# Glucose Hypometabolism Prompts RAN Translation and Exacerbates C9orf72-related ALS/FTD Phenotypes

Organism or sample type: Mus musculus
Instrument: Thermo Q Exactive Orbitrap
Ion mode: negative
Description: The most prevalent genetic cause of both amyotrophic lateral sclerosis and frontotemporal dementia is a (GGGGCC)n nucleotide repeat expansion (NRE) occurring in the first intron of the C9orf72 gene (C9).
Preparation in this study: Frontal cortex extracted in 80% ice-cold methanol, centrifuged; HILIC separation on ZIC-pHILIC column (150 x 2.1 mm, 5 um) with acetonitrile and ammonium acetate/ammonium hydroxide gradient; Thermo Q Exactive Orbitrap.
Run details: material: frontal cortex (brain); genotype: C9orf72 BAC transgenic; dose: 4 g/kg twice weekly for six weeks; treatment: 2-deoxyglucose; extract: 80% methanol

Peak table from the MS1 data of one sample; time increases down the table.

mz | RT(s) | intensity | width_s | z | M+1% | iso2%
219.978 | 709 | 3.8e4 | 7 | - | - | -
119.039 | 709 | 3.6e4 | 10 | - | - | -
167.046 | 709 | 3.3e4 | 15 | - | - | -
169.062 | 709 | 3.2e4 | 16 | - | - | -
127.999 | 709 | 3.1e4 | 7 | - | - | -
304.017 | 709 | 3.1e4 | 9 | - | - | -
441.068 | 709 | 2.5e4 | 9 | - | - | -
227.201 | 709 | 2.5e4 | 12 | - | - | -
172.958 | 710 | 1.8e5 | 40 | - | - | -
266.088 | 710 | 1.2e5 | 12 | - | - | -
99.045 | 710 | 8.6e4 | 11 | - | - | -
194.905 | 710 | 6.5e4 | 17 | - | - | -
141.009 | 710 | 6.0e4 | 14 | - | - | -
337.077 | 710 | 5.8e4 | 11 | - | - | -
295.966 | 710 | 5.0e4 | 9 | - | - | -
353.072 | 710 | 4.6e4 | 9 | - | - | -
558.132 | 710 | 4.4e4 | 5 | - | - | -
154.087 | 710 | 4.4e4 | 35 | - | - | -
126.905 | 710 | 3.5e4 | 17 | - | - | -
239.140 | 710 | 3.1e4 | 16 | - | - | -
382.995 | 710 | 3.0e4 | 9 | - | - | -
258.038 | 711 | 2.5e5 | 9 | - | - | -
183.008 | 711 | 1.0e5 | 10 | - | - | -
260.088 | 711 | 7.2e4 | 10 | - | - | -
140.007 | 711 | 6.8e4 | 6 | - | - | -
139.969 | 711 | 6.5e4 | 10 | - | - | -
560.079 | 711 | 6.4e4 | 12 | - | - | -
195.008 | 711 | 6.2e4 | 9 | - | - | -
158.910 | 711 | 3.9e4 | 11 | - | - | -
301.052 | 711 | 3.8e4 | 17 | - | - | -
150.056 | 711 | 3.6e4 | 26 | - | - | -
157.006 | 711 | 3.4e4 | 18 | - | - | -
112.015 | 711 | 3.2e4 | 23 | - | - | -
170.082 | 711 | 2.4e4 | 7 | - | - | -
478.090 | 712 | 1.8e5 | 7 | 1 | 18 | -
318.059 | 712 | 8.1e4 | 7 | - | - | -
384.966 | 712 | 7.2e4 | 5 | - | - | -
351.069 | 712 | 6.9e4 | 5 | - | - | -
392.013 | 712 | 6.4e4 | 7 | - | - | -
127.003 | 712 | 6.1e4 | 9 | - | - | -
401.057 | 712 | 5.9e4 | 18 | - | - | -
433.086 | 712 | 5.6e4 | 6 | - | - | -
179.035 | 712 | 5.1e4 | 29 | - | - | -
475.026 | 712 | 4.1e4 | 6 | - | - | -
364.984 | 712 | 3.2e4 | 11 | - | - | -
371.992 | 712 | 2.8e4 | 5 | - | - | -
152.996 | 712 | 2.7e4 | 10 | - | - | -
361.017 | 713 | 3.3e5 | 6 | 1 | 11 | -
370.031 | 713 | 3.0e5 | 9 | - | - | -
333.059 | 713 | 2.6e5 | 6 | - | - | -
212.962 | 713 | 1.9e5 | 7 | - | - | -
306.989 | 713 | 1.8e5 | 7 | - | - | -
554.113 | 713 | 1.4e5 | 6 | - | - | -
421.039 | 713 | 1.2e5 | 7 | - | - | -
445.051 | 713 | 9.5e4 | 7 | - | - | -
344.971 | 713 | 8.8e4 | 5 | - | - | -
282.999 | 713 | 8.5e4 | 5 | - | - | -
405.044 | 713 | 8.4e4 | 6 | - | - | -
200.056 | 713 | 8.3e4 | 24 | - | - | -
404.938 | 713 | 7.4e4 | 6 | - | - | -
362.049 | 713 | 6.6e4 | 5 | - | - | -
270.968 | 713 | 5.9e4 | 6 | - | - | -
230.973 | 713 | 5.6e4 | 6 | - | - | -
419.023 | 713 | 5.0e4 | 6 | - | - | -
422.949 | 713 | 4.9e4 | 5 | - | - | -
158.127 | 713 | 3.9e4 | 15 | - | - | -
150.002 | 713 | 3.0e4 | 15 | - | - | -
128.040 | 713 | 2.7e4 | 9 | - | - | -
152.046 | 713 | 2.6e4 | 12 | - | - | -
459.031 | 715 | 3.2e5 | 10 | 1 | 16 | -
281.044 | 715 | 2.5e5 | 10 | - | - | -
211.001 | 715 | 2.3e5 | 12 | - | - | -
460.992 | 715 | 1.6e5 | 7 | - | - | -
379.028 | 715 | 1.1e5 | 6 | - | - | -
384.977 | 715 | 9.9e4 | 5 | - | - | -
216.013 | 715 | 8.6e4 | 20 | - | - | -
270.932 | 715 | 8.1e4 | 7 | - | - | -
154.014 | 715 | 6.6e4 | 26 | - | - | -
536.096 | 715 | 6.3e4 | 10 | - | - | -
237.124 | 715 | 6.2e4 | 30 | - | - | -
123.056 | 715 | 6.1e4 | 24 | - | - | -
366.966 | 715 | 6.0e4 | 5 | - | - | -
334.007 | 715 | 5.8e4 | 7 | - | - | -
439.049 | 715 | 5.1e4 | 6 | - | - | -
387.014 | 715 | 5.1e4 | 7 | - | - | -
376.065 | 715 | 5.0e4 | 6 | - | - | -
409.010 | 715 | 4.1e4 | 5 | - | - | -
371.019 | 715 | 4.0e4 | 5 | - | - | -
472.062 | 715 | 4.0e4 | 6 | - | - | -
131.071 | 715 | 3.9e4 | 28 | - | - | -
119.039 | 715 | 3.0e4 | 6 | - | - | -
245.043 | 715 | 2.9e4 | 7 | - | - | -
253.009 | 716 | 1.5e5 | 10 | - | - | -
350.073 | 716 | 1.5e5 | 10 | - | - | -
311.014 | 716 | 8.6e4 | 10 | - | - | -
303.048 | 716 | 6.9e4 | 6 | - | - | -
388.011 | 716 | 5.9e4 | 10 | - | - | -
475.062 | 716 | 5.7e4 | 6 | - | - | -
268.983 | 716 | 5.5e4 | 7 | - | - | -
423.007 | 716 | 4.6e4 | 6 | - | - | -
365.002 | 716 | 4.2e4 | 6 | - | - | -
152.071 | 716 | 3.2e4 | 18 | - | - | -
515.033 | 716 | 3.1e4 | 5 | - | - | -
256.236 | 716 | 2.8e4 | 30 | - | - | -
133.052 | 716 | 2.8e4 | 18 | - | - | -
170.999 | 717 | 1.1e5 | 7 | - | - | -
364.052 | 717 | 7.1e4 | 6 | - | - | -
384.046 | 717 | 6.7e4 | 7 | - | - | -
154.051 | 717 | 4.3e4 | 28 | - | - | -
473.046 | 718 | 2.0e5 | 10 | - | - | -
665.214 | 718 | 7.6e4 | 16 | - | - | -
165.067 | 718 | 5.0e4 | 32 | - | - | -
131.091 | 718 | 4.4e4 | 32 | - | - | -
139.051 | 718 | 4.1e4 | 37 | - | - | -
99.020 | 718 | 3.7e4 | 35 | - | - | -
162.020 | 720 | 9.3e4 | 371 | - | - | -
368.036 | 721 | 2.3e5 | 7 | - | - | -
221.060 | 721 | 1.2e5 | 9 | - | - | -
253.050 | 721 | 1.0e5 | 12 | - | - | -
487.062 | 721 | 1.0e5 | 7 | - | - | -
558.063 | 722 | 1.9e5 | 11 | - | - | -
426.042 | 722 | 1.5e5 | 7 | - | - | -
75.890 | 722 | 6.6e4 | 8 | - | - | -
273.966 | 723 | 1.6e5 | 7 | - | - | -
440.056 | 723 | 1.3e5 | 6 | - | - | -
321.004 | 723 | 4.4e4 | 6 | - | - | -
122.022 | 724 | 4.3e4 | 22 | - | - | -
129.056 | 726 | 2.2e5 | 379 | - | - | -
387.044 | 726 | 1.2e5 | 13 | - | - | -
252.018 | 726 | 4.8e4 | 11 | - | - | -
86.025 | 726 | 4.4e4 | 17 | - | - | -
71.014 | 727 | 3.0e5 | 11 | - | - | -
196.022 | 728 | 3.2e5 | 14 | - | - | -
110.025 | 728 | 2.4e5 | 439 | - | - | -
427.067 | 728 | 1.4e5 | 6 | - | - | -
118.051 | 728 | 7.3e4 | 240 | - | - | -
96.993 | 728 | 4.6e4 | 18 | - | - | -
72.009 | 728 | 3.8e4 | 13 | - | - | -
498.073 | 729 | 1.8e5 | 8 | - | - | -
137.035 | 729 | 1.5e5 | 362 | - | - | -
568.096 | 729 | 1.4e5 | 8 | - | - | -
164.035 | 729 | 6.0e4 | 63 | - | - | -
154.014 | 730 | 2.6e5 | 31 | - | - | -
272.008 | 732 | 9.6e4 | 17 | - | - | -
152.035 | 732 | 9.0e4 | 329 | - | - | -
350.071 | 732 | 8.5e4 | 5 | - | - | -
126.020 | 733 | 1.1e5 | 325 | - | - | -
623.051 | 733 | 1.0e5 | 9 | - | - | -
115.040 | 734 | 2.9e5 | 110 | - | - | -
174.075 | 734 | 6.9e4 | 6 | - | - | -
159.066 | 734 | 6.3e4 | 324 | - | - | -
164.071 | 734 | 5.7e4 | 19 | - | - | -
163.040 | 734 | 5.3e4 | 16 | - | - | -
260.023 | 734 | 4.2e4 | 10 | - | - | -
366.067 | 735 | 1.7e5 | 16 | - | - | -
613.139 | 735 | 1.3e5 | 10 | - | - | -
357.081 | 735 | 9.3e4 | 9 | - | - | -
231.098 | 735 | 5.4e4 | 5 | - | - | -
157.006 | 735 | 4.8e4 | 14 | - | - | -
91.029 | 735 | 4.6e4 | 11 | - | - | -
201.026 | 736 | 1.3e5 | 18 | - | - | -
125.900 | 736 | 1.0e5 | 13 | - | - | -
303.048 | 736 | 9.1e4 | 11 | - | - | -
127.003 | 736 | 7.6e4 | 22 | - | - | -
115.076 | 736 | 6.7e4 | 251 | - | - | -
132.982 | 736 | 5.4e4 | 12 | - | - | -
258.038 | 736 | 4.7e4 | 11 | - | - | -
803.104 | 736 | 4.5e4 | 5 | - | - | -
168.991 | 738 | 2.1e5 | 12 | - | - | -
185.057 | 738 | 3.8e4 | 9 | - | - | -
158.127 | 738 | 3.7e4 | 7 | - | - | -
393.053 | 738 | 3.5e4 | 9 | - | - | -
168.067 | 738 | 2.6e4 | 14 | - | - | -
344.038 | 739 | 2.6e5 | 12 | - | - | -
239.034 | 739 | 1.9e5 | 11 | - | - | -
191.056 | 739 | 7.9e4 | 193 | - | - | -
187.025 | 739 | 6.2e4 | 7 | - | - | -
250.145 | 739 | 5.1e4 | 47 | - | - | -
110.036 | 739 | 5.0e4 | 21 | - | - | -
110.985 | 739 | 4.5e4 | 5 | - | - | -
240.080 | 739 | 4.2e4 | 15 | - | - | -
96.987 | 739 | 3.4e4 | 6 | - | - | -
142.996 | 739 | 3.3e4 | 16 | - | - | -
467.035 | 739 | 3.1e4 | 6 | - | - | -
642.083 | 739 | 2.9e4 | 5 | - | - | -
302.533 | 740 | 2.6e5 | 14 | 2 | 23 | -
522.087 | 740 | 8.9e4 | 9 | - | - | -
78.959 | 740 | 5.4e4 | 6 | - | - | -
167.035 | 740 | 5.1e4 | 30 | - | - | -
205.071 | 740 | 4.1e4 | 12 | - | - | -
390.981 | 740 | 4.0e4 | 6 | - | - | -
278.026 | 740 | 3.9e4 | 6 | - | - | -
281.045 | 740 | 3.4e4 | 12 | - | - | -
504.077 | 740 | 3.1e4 | 6 | - | - | -
127.076 | 740 | 2.6e4 | 18 | - | - | -
174.992 | 741 | 9.2e4 | 17 | - | - | -
628.055 | 741 | 8.8e4 | 8 | - | - | -
98.967 | 741 | 8.4e4 | 17 | - | - | -
157.050 | 741 | 7.9e4 | 55 | - | - | -
233.030 | 741 | 7.5e4 | 61 | - | - | -
260.088 | 741 | 4.3e4 | 12 | - | - | -
425.983 | 741 | 3.9e4 | 12 | - | - | -
372.970 | 741 | 3.7e4 | 7 | - | - | -
119.039 | 741 | 3.6e4 | 56 | - | - | -
261.072 | 741 | 2.8e4 | 9 | - | - | -
230.078 | 741 | 2.5e4 | 7 | - | - | -
119.000 | 741 | 2.4e4 | 24 | - | - | -
231.027 | 743 | 1.0e5 | 10 | - | - | -
384.078 | 743 | 9.1e4 | 20 | - | - | -
159.030 | 743 | 6.0e4 | 17 | - | - | -
369.021 | 743 | 5.8e4 | 6 | - | - | -
194.906 | 743 | 5.1e4 | 6 | - | - | -
203.067 | 743 | 4.7e4 | 8 | - | - | -
237.124 | 743 | 4.2e4 | 16 | - | - | -
210.033 | 743 | 3.9e4 | 8 | - | - | -
448.004 | 743 | 3.7e4 | 10 | - | - | -
618.084 | 743 | 3.3e4 | 6 | - | - | -
308.072 | 743 | 3.2e4 | 52 | - | - | -
113.055 | 743 | 2.9e4 | 22 | - | - | -
143.046 | 743 | 2.5e4 | 13 | - | - | -
404.060 | 744 | 2.2e5 | 5 | - | - | -
331.984 | 744 | 2.0e5 | 5 | - | - | -
171.066 | 744 | 6.1e4 | 317 | - | - | -
294.000 | 744 | 5.7e4 | 8 | - | - | -
147.946 | 744 | 5.0e4 | 18 | - | - | -
83.014 | 744 | 2.6e4 | 15 | - | - | -
100.985 | 744 | 2.6e4 | 15 | - | - | -
127.003 | 745 | 8.4e4 | 15 | - | - | -
202.035 | 745 | 7.3e4 | 8 | - | - | -
253.050 | 745 | 6.1e4 | 11 | - | - | -
189.004 | 745 | 4.2e4 | 46 | - | - | -
87.045 | 745 | 2.9e4 | 16 | - | - | -
402.994 | 746 | 2.4e5 | 6 | - | - | -
523.998 | 746 | 8.4e4 | 9 | - | - | -
266.967 | 746 | 8.4e4 | 8 | - | - | -
125.900 | 746 | 6.2e4 | 16 | - | - | -
165.040 | 746 | 5.0e4 | 51 | - | - | -
341.004 | 746 | 4.1e4 | 10 | - | - | -
231.016 | 746 | 3.8e4 | 10 | - | - | -
167.997 | 746 | 3.7e4 | 9 | - | - | -
704.051 | 746 | 3.5e4 | 5 | - | - | -
119.030 | 746 | 3.3e4 | 9 | - | - | -
329.004 | 746 | 2.6e4 | 5 | - | - | -
288.996 | 748 | 2.7e5 | 20 | - | - | -
307.007 | 748 | 2.1e5 | 10 | - | - | -
424.965 | 748 | 1.9e5 | 13 | - | - | -
369.994 | 748 | 1.6e5 | 10 | - | - | -
192.023 | 748 | 9.6e4 | 25 | - | - | -
268.983 | 748 | 8.2e4 | 18 | - | - | -
542.993 | 748 | 7.0e4 | 10 | - | - | -
96.975 | 748 | 6.1e4 | 15 | - | - | -
88.988 | 748 | 4.8e4 | 50 | - | - | -
254.034 | 748 | 4.6e4 | 8 | - | - | -
89.046 | 748 | 2.5e4 | 11 | - | - | -
96.944 | 749 | 2.2e5 | 5 | - | - | -
193.035 | 749 | 1.3e5 | 18 | - | - | -
198.917 | 749 | 1.3e5 | 16 | - | - | -
134.943 | 749 | 1.3e5 | 14 | - | - | -
140.976 | 749 | 1.3e5 | 14 | - | - | -
237.988 | 749 | 1.0e5 | 14 | - | - | -
96.993 | 749 | 9.3e4 | 6 | - | - | -
176.873 | 749 | 5.0e4 | 13 | - | - | -
397.889 | 749 | 3.3e4 | 10 | - | - | -
292.790 | 749 | 2.8e4 | 10 | - | - | -
194.574 | 749 | 2.6e4 | 13 | - | - | -
112.999 | 750 | 2.8e5 | 253 | - | - | -
132.030 | 750 | 2.7e5 | 38 | - | - | -
158.925 | 750 | 1.6e5 | 13 | - | - | -
113.024 | 750 | 1.1e5 | 324 | - | - | -
510.859 | 750 | 1.0e5 | 23 | - | - | -
404.052 | 750 | 9.1e4 | 40 | - | - | -
308.057 | 750 | 7.4e4 | 23 | - | - | -
270.986 | 750 | 5.3e4 | 11 | - | - | -
256.981 | 750 | 5.0e4 | 15 | - | - | -
291.012 | 750 | 4.6e4 | 9 | - | - | -
485.101 | 750 | 4.0e4 | 10 | - | - | -
139.980 | 750 | 3.5e4 | 8 | - | - | -
73.233 | 750 | 3.2e4 | 8 | - | - | -
115.051 | 750 | 3.1e4 | 50 | - | - | -
420.021 | 752 | 2.1e5 | 10 | - | - | -
173.009 | 752 | 1.7e5 | 15 | - | - | -
383.026 | 752 | 1.7e5 | 11 | - | - | -
398.885 | 752 | 1.2e5 | 14 | - | - | -
322.000 | 752 | 9.5e4 | 11 | - | - | -
159.004 | 752 | 6.8e4 | 15 | - | - | -
131.071 | 752 | 5.2e4 | 51 | - | - | -
232.902 | 752 | 4.6e4 | 15 | - | - | -
187.001 | 752 | 4.1e4 | 13 | - | - | -
202.072 | 752 | 4.0e4 | 34 | - | - | -
199.170 | 752 | 3.7e4 | 51 | - | - | -
219.062 | 752 | 3.5e4 | 11 | - | - | -
448.911 | 752 | 3.3e4 | 8 | - | - | -
386.973 | 752 | 3.1e4 | 23 | - | - | -
330.879 | 752 | 3.1e4 | 18 | - | - | -
212.075 | 752 | 3.0e4 | 46 | - | - | -
732.722 | 752 | 2.9e4 | 6 | - | - | -
488.877 | 753 | 3.4e5 | 13 | - | - | -
610.799 | 753 | 3.4e5 | 18 | 1 | 7 | 8
252.018 | 753 | 1.9e5 | 15 | - | - | -
163.025 | 753 | 7.4e4 | 60 | - | - | -
171.102 | 753 | 6.0e4 | 322 | - | - | -
684.831 | 753 | 5.5e4 | 14 | - | - | -
147.023 | 753 | 5.4e4 | 8 | - | - | -
652.755 | 753 | 4.7e4 | 15 | - | - | -
115.015 | 753 | 4.4e4 | 23 | - | - | -
706.812 | 753 | 4.0e4 | 9 | - | - | -
99.020 | 753 | 3.8e4 | 14 | - | - | -
241.217 | 753 | 2.5e4 | 10 | - | - | -
214.996 | 754 | 2.0e5 | 11 | - | - | -
586.853 | 754 | 1.6e5 | 11 | - | - | -
103.040 | 754 | 1.5e5 | 63 | - | - | -
96.974 | 754 | 1.3e5 | 13 | - | - | -
221.066 | 754 | 1.1e5 | 88 | - | - | -
496.863 | 754 | 8.7e4 | 14 | - | - | -
100.004 | 754 | 7.4e4 | 320 | - | - | -
608.836 | 754 | 7.0e4 | 19 | - | - | -
151.051 | 754 | 6.9e4 | 303 | - | - | -
254.958 | 754 | 6.9e4 | 24 | - | - | -
175.946 | 754 | 5.7e4 | 16 | - | - | -
392.904 | 754 | 5.0e4 | 11 | - | - | -
767.245 | 754 | 4.8e4 | 19 | 2 | 68 | -
256.236 | 754 | 3.6e4 | 51 | - | - | -
342.983 | 754 | 3.2e4 | 9 | - | - | -
145.087 | 754 | 2.5e4 | 6 | - | - | -
285.049 | 755 | 3.2e5 | 14 | 1 | 8 | -
261.028 | 755 | 2.0e5 | 15 | - | - | -
194.874 | 755 | 1.3e5 | 14 | - | - | -
198.959 | 755 | 5.1e4 | 25 | - | - | -
428.856 | 755 | 3.2e4 | 23 | - | - | -
170.082 | 755 | 2.8e4 | 57 | - | - | -
303.053 | 757 | 3.1e5 | 8 | 1 | 12 | -
302.056 | 757 | 8.6e4 | 8 | - | - | -
304.991 | 757 | 8.5e4 | 25 | - | - | -
867.249 | 757 | 4.0e4 | 14 | 2 | 69 | -
261.038 | 757 | 3.2e4 | 11 | - | - | -
173.056 | 757 | 3.0e4 | 49 | - | - | -
356.999 | 758 | 2.2e5 | 17 | 1 | 12 | -
122.025 | 758 | 2.1e5 | 125 | - | - | -
252.992 | 758 | 1.8e5 | 10 | - | - | -
289.115 | 758 | 1.2e5 | 10 | - | - | -
171.139 | 758 | 7.9e4 | 97 | - | - | -
189.051 | 758 | 7.4e4 | 13 | - | - | -
127.003 | 758 | 7.3e4 | 41 | - | - | -
125.900 | 758 | 7.2e4 | 19 | - | - | -
137.940 | 758 | 4.8e4 | 23 | - | - | -
251.996 | 758 | 4.4e4 | 9 | - | - | -
171.020 | 758 | 3.9e4 | 41 | - | - | -
100.040 | 758 | 3.8e4 | 99 | - | - | -
240.970 | 758 | 2.5e4 | 30 | - | - | -
284.267 | 758 | 2.5e4 | 47 | - | - | -
135.945 | 759 | 1.3e5 | 24 | - | - | -
848.271 | 759 | 8.4e4 | 17 | 2 | 55 | -
147.025 | 759 | 7.9e4 | 9 | - | - | -
197.895 | 759 | 7.0e4 | 24 | - | - | -
363.037 | 759 | 6.5e4 | 10 | - | - | -
312.977 | 759 | 6.4e4 | 14 | - | - | -
818.261 | 759 | 6.0e4 | 15 | 2 | 66 | -
154.051 | 759 | 4.5e4 | 65 | - | - | -
632.780 | 759 | 4.0e4 | 22 | - | - | -
286.981 | 759 | 3.9e4 | 28 | - | - | -
194.900 | 759 | 3.9e4 | 14 | - | - | -
96.979 | 759 | 3.2e4 | 19 | - | - | -
387.092 | 759 | 3.1e4 | 10 | - | - | -
105.019 | 760 | 1.6e5 | 329 | - | - | -
96.995 | 760 | 1.1e5 | 17 | - | - | -
190.018 | 760 | 6.8e4 | 19 | - | - | -
287.994 | 760 | 5.0e4 | 10 | - | - | -
178.884 | 760 | 4.3e4 | 11 | - | - | -
147.078 | 760 | 4.0e4 | 9 | - | - | -
149.024 | 760 | 3.7e4 | 52 | - | - | -
454.976 | 760 | 3.3e4 | 14 | - | - | -
205.035 | 760 | 2.4e4 | 35 | - | - | -
116.983 | 762 | 4.7e4 | 51 | - | - | -
314.993 | 762 | 3.3e4 | 14 | - | - | -
182.045 | 762 | 3.1e4 | 31 | - | - | -
117.075 | 762 | 3.1e4 | 33 | - | - | -
112.015 | 762 | 3.0e4 | 174 | - | - | -
948.275 | 762 | 2.9e4 | 21 | - | - | -
129.030 | 762 | 2.8e4 | 172 | - | - | -
170.997 | 763 | 1.7e5 | 46 | - | - | -
273.007 | 763 | 1.3e5 | 14 | - | - | -
279.566 | 763 | 9.5e4 | 12 | - | - | -
166.051 | 763 | 6.1e4 | 322 | - | - | -
139.007 | 763 | 5.9e4 | 39 | - | - | -
259.013 | 764 | 7.6e4 | 14 | - | - | -
534.804 | 764 | 5.6e4 | 22 | - | - | -
899.287 | 764 | 5.5e4 | 21 | - | - | -
458.853 | 764 | 4.5e4 | 18 | - | - | -
137.986 | 764 | 3.9e4 | 26 | - | - | -
155.071 | 764 | 3.5e4 | 45 | - | - | -
152.996 | 764 | 3.5e4 | 64 | - | - | -
343.065 | 764 | 3.0e4 | 10 | - | - | -
266.967 | 765 | 9.6e4 | 15 | - | - | -
432.856 | 765 | 8.0e4 | 32 | - | - | -
238.891 | 765 | 3.7e4 | 23 | - | - | -
532.841 | 765 | 3.1e4 | 23 | - | - | -
193.953 | 765 | 2.8e4 | 12 | - | - | -
165.055 | 767 | 2.6e4 | 174 | - | - | -
168.066 | 767 | 2.5e4 | 30 | - | - | -
929.298 | 768 | 5.5e4 | 18 | 2 | 94 | -
